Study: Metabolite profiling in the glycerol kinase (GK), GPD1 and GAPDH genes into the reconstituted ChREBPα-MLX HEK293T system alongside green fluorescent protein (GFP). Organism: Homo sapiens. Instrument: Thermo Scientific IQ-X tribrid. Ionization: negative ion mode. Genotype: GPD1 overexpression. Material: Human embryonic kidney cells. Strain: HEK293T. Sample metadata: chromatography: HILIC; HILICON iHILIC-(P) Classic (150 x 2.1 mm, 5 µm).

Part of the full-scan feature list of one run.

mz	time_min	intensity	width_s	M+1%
273.038	7.89	9.4e5	6	8
321.130	7.89	2.5e5	7	14
112.040	7.92	1.4e7	9	6
74.025	7.92	3.6e6	6	3
87.009	7.92	1.3e6	7	3
382.550	7.92	4.1e5	7	28
249.985	7.92	3.2e5	6	-
766.108	7.92	2.9e5	7	26
190.018	7.94	1.9e6	10	6
175.025	7.94	1.2e6	6	6
194.013	7.94	7.3e5	7	4
154.027	7.94	3.8e5	9	3
78.959	7.97	6.2e5	4	-
78.959	8.02	1.6e6	4	-
168.043	8.02	1.1e6	9	4
280.036	8.02	1.1e6	7	5
548.191	8.02	4.1e5	7	17
96.970	8.04	6.5e6	12	-
214.049	8.04	3.1e6	7	5
182.059	8.04	2.2e6	10	5
244.059	8.04	1.8e6	9	7
122.985	8.04	6.0e5	9	2
225.065	8.04	4.4e5	9	7
95.962	8.04	2.6e5	10	12
362.031	8.07	6.7e5	6	11
720.204	8.07	3.0e5	6	22
386.062	8.07	2.9e5	6	9
354.072	8.09	9.9e5	9	9
709.151	8.09	3.1e5	6	21
343.020	8.12	1.2e7	7	7
78.959	8.12	4.3e6	6	-
117.019	8.12	1.8e6	9	4
526.085	8.12	7.6e5	7	14
698.099	8.12	5.0e5	6	16
171.006	8.14	3.4e7	9	4
78.959	8.14	4.6e6	10	-
89.024	8.14	4.1e6	6	-
147.030	8.16	1.5e6	7	5
129.019	8.16	4.0e5	7	5
303.053	8.19	3.7e5	6	-
101.024	8.21	3.8e6	6	-
341.004	8.21	2.6e5	9	7
145.014	8.26	9.0e6	10	5
258.038	8.26	3.8e5	7	7
101.024	8.29	6.1e6	6	4
78.959	8.29	2.2e6	4	-
168.991	8.29	1.5e6	7	3
338.989	8.29	4.9e5	7	8
167.002	8.29	3.8e5	7	3
606.073	8.31	2.5e7	7	20
89.024	8.31	6.3e6	9	3
302.533	8.31	2.8e6	7	20
94.981	8.31	9.0e5	10	1
74.025	8.31	7.2e5	9	2
76.970	8.31	2.5e5	9	-
88.040	8.34	1.9e6	10	3
817.109	8.34	4.3e5	6	23
202.072	8.34	3.3e5	7	9
78.959	8.36	9.6e6	9	0
210.028	8.36	9.1e6	10	4
192.018	8.36	1.9e6	9	4
120.981	8.36	7.3e5	9	1
130.062	8.36	2.4e5	7	6
421.064	8.39	2.3e6	7	9
632.099	8.39	7.0e5	7	17
289.995	8.39	6.5e5	7	5
78.959	8.44	3.7e6	6	-
112.052	8.44	9.9e5	18	-
273.038	8.44	6.8e5	9	8
259.022	8.44	4.0e5	6	6
613.139	8.49	6.6e5	9	23
229.012	8.49	3.5e5	8	6
96.970	8.54	1.4e7	6	0
292.923	8.56	9.6e5	11	-
194.946	8.59	8.0e6	11	0
176.936	8.59	5.4e6	11	0
78.959	8.59	4.4e6	9	-
115.004	8.59	2.3e6	6	5
277.033	8.59	4.4e5	9	7
133.014	8.61	1.6e7	9	4
96.970	8.61	1.5e7	7	0
179.056	8.61	7.8e6	9	6
275.021	8.61	3.2e6	9	8
333.059	8.61	8.0e5	7	11
274.025	8.61	7.8e5	9	-
161.045	8.61	4.1e5	9	5
523.999	8.61	2.7e5	7	12
222.062	8.61	2.4e5	10	8
426.022	8.64	3.9e6	9	12
115.004	8.64	3.4e6	6	4
145.014	8.71	4.2e5	8	5
101.024	8.74	2.7e5	18	-
112.052	8.76	6.4e5	9	-
259.022	8.82	1.2e6	8	7
246.062	8.84	1.9e6	12	11
228.051	8.84	5.0e5	12	11
134.047	8.84	3.3e5	15	-
158.082	8.87	7.4e5	11	7
202.072	8.87	7.0e5	11	8
221.060	8.92	1.1e7	8	8
189.052	8.92	7.7e5	8	6
134.028	8.92	6.5e5	8	4
319.037	8.92	3.3e5	9	7
120.012	8.92	3.3e5	8	3
289.033	9.00	4.1e5	9	9
168.991	9.02	2.5e6	8	3
338.989	9.02	7.6e5	6	7
78.959	9.02	5.5e5	25	-
565.047	9.07	3.8e6	9	18
282.020	9.07	2.8e5	8	18
175.036	9.10	1.0e6	8	5
132.030	9.10	8.8e5	8	4
89.024	9.13	2.9e6	9	-
168.981	9.13	1.1e6	8	3
118.051	9.20	4.8e5	76	-
89.024	9.23	3.8e6	16	-
112.052	9.26	9.9e5	33	-
94.981	9.26	7.2e5	43	-
402.995	9.34	1.5e6	8	10
259.022	9.36	1.3e6	9	7
195.008	9.36	1.1e6	8	3
241.059	9.39	2.7e5	11	7
112.052	9.44	1.0e6	65	-
114.056	9.44	6.9e5	145	-
88.040	9.44	6.0e5	65	-
505.988	9.46	7.5e6	9	12
263.475	9.46	7.3e6	8	26
89.024	9.46	4.8e6	18	3
527.957	9.46	4.7e6	9	31
516.973	9.46	1.9e6	8	42
426.022	9.46	1.2e6	8	10
134.047	9.46	1.2e6	8	5
284.978	9.46	1.1e6	8	24
264.475	9.46	1.1e6	8	3
528.458	9.46	6.0e5	6	23
570.963	9.46	4.0e5	9	26
392.903	9.46	3.0e5	8	16
74.025	9.46	2.8e5	36	-
781.455	9.46	2.7e5	6	70
587.978	9.46	2.6e5	9	27
303.083	9.51	3.3e6	8	12
78.959	9.51	1.5e6	15	-
285.073	9.54	1.6e6	9	11
184.985	9.56	2.4e6	8	3
489.076	9.56	1.2e6	6	15
205.035	9.56	3.1e5	6	7
370.978	9.56	2.8e5	6	-
96.960	9.56	2.5e5	5	-
94.981	9.59	5.1e5	8	-
401.050	9.62	1.2e6	6	12
282.953	9.62	1.1e6	6	3
96.960	9.67	8.0e6	8	0
194.927	9.67	4.8e6	8	0
588.074	9.72	3.0e5	9	20
89.024	9.80	1.9e6	9	-
85.030	9.80	6.8e5	6	6
173.009	9.85	5.8e6	11	7
129.019	9.85	3.6e6	11	5
85.029	9.85	1.1e6	8	4
261.073	9.85	7.2e5	8	9
247.057	9.85	2.8e5	8	7
611.144	9.88	3.2e6	8	26
305.069	9.88	1.6e6	8	24
191.019	9.98	2.1e7	11	7
111.009	9.98	5.8e6	11	5
89.024	9.98	3.1e6	8	-
87.009	9.98	6.1e5	11	3
212.989	9.98	5.5e5	8	11
94.981	9.98	4.8e5	8	-
294.993	10.00	2.6e5	14	7
482.961	10.16	2.5e6	8	11
251.962	10.16	1.2e6	8	22
504.930	10.16	1.1e6	8	23
604.069	10.16	3.9e5	8	19
78.959	10.16	3.5e5	9	-
493.946	10.16	2.8e5	8	34
442.017	10.16	2.6e5	8	12
402.995	10.16	2.5e5	8	11
94.981	10.29	7.1e5	22	-
96.970	10.32	8.0e5	50	-
89.025	10.39	3.2e6	6	-
96.970	10.39	5.5e5	6	-
117.019	10.42	5.3e5	8	3
173.009	10.45	8.7e5	10	6
338.988	10.47	1.8e6	11	7
168.991	10.47	2.9e5	10	2
481.977	10.50	7.6e5	10	11
251.470	10.50	4.7e5	8	22
204.033	10.55	3.1e5	11	-
248.023	10.55	2.7e5	9	9
464.098	10.61	2.8e5	8	18
96.970	10.69	6.6e5	19	-
579.026	10.76	6.6e5	9	18
101.024	10.82	2.6e5	8	5
89.024	10.84	3.7e6	33	-
145.014	10.87	9.0e5	8	5
233.030	10.87	8.5e5	8	9
112.052	10.87	8.2e5	6	-
101.024	10.90	2.9e5	30	4
521.983	10.95	1.1e6	10	12
543.952	10.95	6.1e5	8	23
271.473	10.95	3.5e5	8	24
114.056	11.03	5.4e5	6	-
96.970	11.08	5.8e5	30	-
112.052	11.14	8.5e5	8	-
89.024	11.16	3.8e6	19	-
94.981	11.24	9.2e5	6	-
112.052	11.24	8.8e5	43	-
89.024	11.32	3.8e6	10	3
89.024	11.38	3.7e6	6	3
94.981	11.38	9.0e5	6	-
96.970	11.38	5.4e5	27	-
94.980	11.46	9.3e5	60	-
320.062	11.61	8.0e6	9	12
302.051	11.61	6.9e6	9	12
240.051	11.61	1.1e6	9	10
159.527	11.61	8.9e5	8	12
111.009	11.61	3.1e5	11	5
191.020	11.64	5.6e5	14	6
94.981	11.69	6.5e5	9	-
88.040	11.74	3.4e5	10	-
89.024	11.80	3.7e6	6	-
114.056	11.88	5.4e5	21	-
128.035	11.93	6.0e5	23	-
89.024	11.96	4.0e6	81	-
96.970	11.96	4.8e5	6	-
94.980	12.01	9.4e5	104	-
128.035	12.31	5.4e5	45	-
112.052	12.36	7.5e5	16	-
194.906	12.36	2.7e5	11	-
238.891	12.39	5.4e5	10	-
191.019	12.39	5.1e5	5	6
88.040	12.49	3.2e5	8	-
112.052	12.57	6.7e5	6	-
145.098	12.60	4.4e6	11	6
89.024	12.89	3.4e6	6	-
114.056	12.89	4.6e5	6	-
96.970	12.89	3.6e5	8	-
88.040	12.89	3.0e5	8	-
112.052	12.94	6.4e5	6	-
173.104	12.97	6.4e5	13	6
128.035	12.97	4.7e5	10	-
112.052	13.21	6.4e5	16	-
89.024	13.27	3.3e6	15	-
94.981	13.43	8.1e5	7	-
89.024	13.48	3.2e6	84	-
112.052	13.48	5.8e5	62	-
88.040	13.51	2.7e5	6	-
98.025	13.65	2.7e5	160	-
88.040	13.67	2.6e5	7	-
114.056	13.78	4.1e5	51	-
88.040	13.86	2.6e5	7	-
88.040	14.03	2.5e5	23	-
94.980	14.22	7.8e5	39	-
98.025	14.36	2.6e5	7	-
112.052	14.41	4.8e5	11	-
114.056	14.44	3.4e5	7	-
98.025	14.49	2.4e5	8	-
112.052	14.55	4.6e5	21	-
100.985	14.68	3.2e5	5	-
89.024	14.77	1.9e6	7	-
400.868	14.93	1.3e6	14	5
347.886	14.93	5.5e5	13	4
367.882	14.93	5.0e5	13	5
612.796	14.93	3.6e5	13	7
506.832	14.93	3.3e5	14	6
228.932	14.95	3.2e6	22	2
334.896	14.95	1.5e6	19	3
294.903	14.95	1.1e6	20	3
268.924	14.95	1.0e6	20	2
440.860	14.95	5.2e5	14	4
204.970	14.95	2.8e5	22	3
100.986	15.08	3.8e6	8	1
122.968	15.08	3.5e6	8	1
162.960	15.08	3.2e6	6	1
188.939	15.08	2.4e6	24	2
350.870	15.08	1.6e6	8	3
166.957	15.08	1.5e6	25	2
416.842	15.08	1.4e6	8	7
144.975	15.08	8.0e5	9	-
456.834	15.08	6.0e5	6	3
522.806	15.08	3.9e5	8	6
355.873	15.08	3.5e5	11	8
363.860	15.08	3.5e5	6	19
140.978	15.08	3.1e5	8	-
408.855	15.08	3.0e5	12	10
375.868	15.08	2.9e5	11	10
644.744	15.08	2.7e5	6	18
184.968	15.08	2.5e5	20	-
204.913	15.11	3.9e6	11	2
244.906	15.11	3.2e6	9	2
310.878	15.11	2.1e6	9	3
366.844	15.11	9.7e5	9	4
432.816	15.11	9.5e5	8	10
178.934	15.11	8.0e5	9	-
472.808	15.11	5.1e5	6	4
538.780	15.11	4.0e5	8	-
424.829	15.11	3.5e5	8	24
284.898	15.11	2.7e5	8	-
326.851	15.13	1.5e6	9	3
448.789	15.13	6.9e5	7	10
488.782	15.13	3.7e5	9	5
554.753	15.13	3.0e5	8	-
138.941	15.16	2.0e6	14	1
260.880	15.16	1.9e6	11	2
182.931	15.16	1.1e6	15	2
382.818	15.16	7.0e5	9	3
504.756	15.16	2.9e5	9	-
570.727	15.16	2.7e5	7	-
342.825	15.18	1.1e6	9	3
464.763	15.18	5.1e5	9	8
220.887	15.21	3.6e6	12	2
276.853	15.21	1.5e6	11	2
398.792	15.21	5.4e5	9	3
480.737	15.21	3.9e5	9	-
320.843	15.21	2.5e5	11	3
160.949	15.23	1.7e6	17	2
198.905	15.23	1.3e6	12	2
358.799	15.23	7.5e5	9	3
72.970	15.23	4.7e5	15	-
414.766	15.23	3.2e5	9	-
236.861	15.26	2.4e6	12	2
154.915	15.26	1.1e6	9	1
292.827	15.26	5.7e5	9	2
374.773	15.26	3.0e5	9	4
336.817	15.26	2.8e5	11	3
138.942	15.31	7.1e5	6	-
116.959	15.34	4.1e6	20	1
112.052	15.42	6.0e5	21	-
72.970	15.42	5.2e5	10	-
94.980	15.50	1.1e6	8	-
116.960	15.61	8.9e5	7	-
112.052	15.69	6.0e5	52	-
114.056	15.69	3.6e5	161	-
116.959	15.74	7.4e5	24	-
88.040	15.83	2.4e5	8	-
89.024	15.93	2.2e6	6	-
116.960	16.10	5.1e5	8	-
88.040	16.10	2.4e5	29	-
94.981	16.15	1.2e6	6	-
89.024	16.26	2.3e6	10	-
94.981	16.31	1.2e6	6	-
89.024	16.50	2.3e6	21	3
94.981	16.56	1.3e6	6	-
116.959	16.56	4.3e5	21	-
94.980	16.64	1.3e6	23	-
112.052	16.66	5.8e5	38	-
116.960	16.80	4.0e5	7	-
94.980	16.96	1.3e6	20	-
116.960	16.96	3.9e5	7	-
112.052	16.99	5.6e5	8	-
116.960	17.13	3.7e5	7	-
89.024	17.24	2.4e6	7	-
94.981	17.24	1.2e6	7	-
88.040	17.24	2.4e5	18	-
112.052	17.27	5.8e5	11	-
116.960	17.29	3.7e5	8	-
89.024	17.51	2.4e6	6	-
94.981	17.51	1.2e6	6	-
89.024	17.56	2.5e6	10	-
112.052	17.59	5.7e5	37	-
89.024	17.75	2.5e6	10	-
88.040	17.75	2.5e5	36	-
94.981	17.81	1.2e6	16	-
89.024	17.86	2.5e6	10	-
128.035	17.89	2.6e5	158	-
